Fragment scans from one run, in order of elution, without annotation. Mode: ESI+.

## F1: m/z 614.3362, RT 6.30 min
high | 527.302; 573.302; 573.324
mid | 332.216; 491.283; 509.297; 509.333; 511.311; 527.347; 591.309
low | 300.156; 335.125; 336.262; 492.139; 509.278; 545.332; 573.369; 591.342; 614.334

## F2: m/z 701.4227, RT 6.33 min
high | 291.139; 408.239; 489.272; 665.597; 673.416
mid | 86.101; 247.150; 328.180; 355.162; 376.185; 588.338; 602.357; 683.415
low | 69.074

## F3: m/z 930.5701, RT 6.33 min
high | 357.135; 369.136; 425.196
mid | 379.189; 407.332; 442.213; 453.334
low | 153.020; 205.160; 369.161; 423.157; 423.191; 425.231; 453.311; 506.396

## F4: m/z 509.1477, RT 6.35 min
high | 311.134; 463.137; 463.160
mid | 120.084; 219.151; 445.131; 481.157
low | 67.056; 491.312

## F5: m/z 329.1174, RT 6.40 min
high | 98.986; 301.127; 314.096; 329.114
mid | 95.083; 239.087; 277.217; 312.107
low | 55.058; 67.056; 81.071; 91.052; 93.072; 107.083; 109.100; 174.991; 215.086; 268.091; 271.065; 273.123; 283.110; 287.107; 294.228; 296.081; 299.054; 299.068; 311.115

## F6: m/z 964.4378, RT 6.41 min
high | 964.443
mid | 155.070; 327.144
low | 69.036; 241.106; 259.119; 345.160; 413.163; 413.180; 413.198; 431.194; 499.209; 517.222; 585.245; 757.336; 775.347; 947.418

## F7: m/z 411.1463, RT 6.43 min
high | 217.086; 365.113; 383.138
mid | 179.065; 179.075; 245.091
low | 121.068

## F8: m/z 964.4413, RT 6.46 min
high | 964.440
mid | 155.070; 241.109
low | 69.036; 173.079; 259.117; 327.146; 345.155; 413.185; 413.209; 431.191; 499.216; 517.230; 585.244; 585.269; 603.259; 671.293; 689.278; 757.332; 775.369

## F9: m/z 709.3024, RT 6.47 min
high | 353.137; 477.193; 653.232; 709.300
mid | 137.062; 153.054; 285.076; 297.070; 301.106; 337.235; 351.112; 351.131; 395.182; 409.130; 409.172; 421.125; 423.139; 463.148; 475.160; 599.277; 624.351; 677.185; 691.253
low | 161.068; 167.078; 257.077; 531.218; 585.155

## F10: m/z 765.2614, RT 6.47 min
high | 709.190; 733.249; 747.230; 747.262; 765.252
mid | 294.242; 307.071; 321.075; 329.074; 367.148; 381.130; 395.111; 395.135; 397.166; 529.185; 531.198; 542.148; 641.174; 679.226; 715.225; 729.234; 747.303
low | 219.098; 299.116; 337.247; 365.232; 367.099; 397.122

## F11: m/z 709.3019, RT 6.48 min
high | 301.107; 353.137; 409.133; 477.189; 709.305
mid | 177.053; 267.061; 351.116; 353.119; 413.210; 421.116; 433.135
low | 137.056; 545.250

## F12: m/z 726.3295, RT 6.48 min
high | 353.136; 409.130; 477.187; 477.211; 653.241; 709.278
mid | 155.067; 294.241; 314.035; 355.134; 407.194; 455.214; 599.258; 653.289; 669.228; 670.203; 670.240; 709.307
low | 299.092; 353.280; 708.297

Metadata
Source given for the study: unidentified soil organisms
MS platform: TripleTOF 5600
Study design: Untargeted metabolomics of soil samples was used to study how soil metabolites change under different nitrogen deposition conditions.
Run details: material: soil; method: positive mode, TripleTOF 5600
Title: Nitrogen deposition soil samples
Accession: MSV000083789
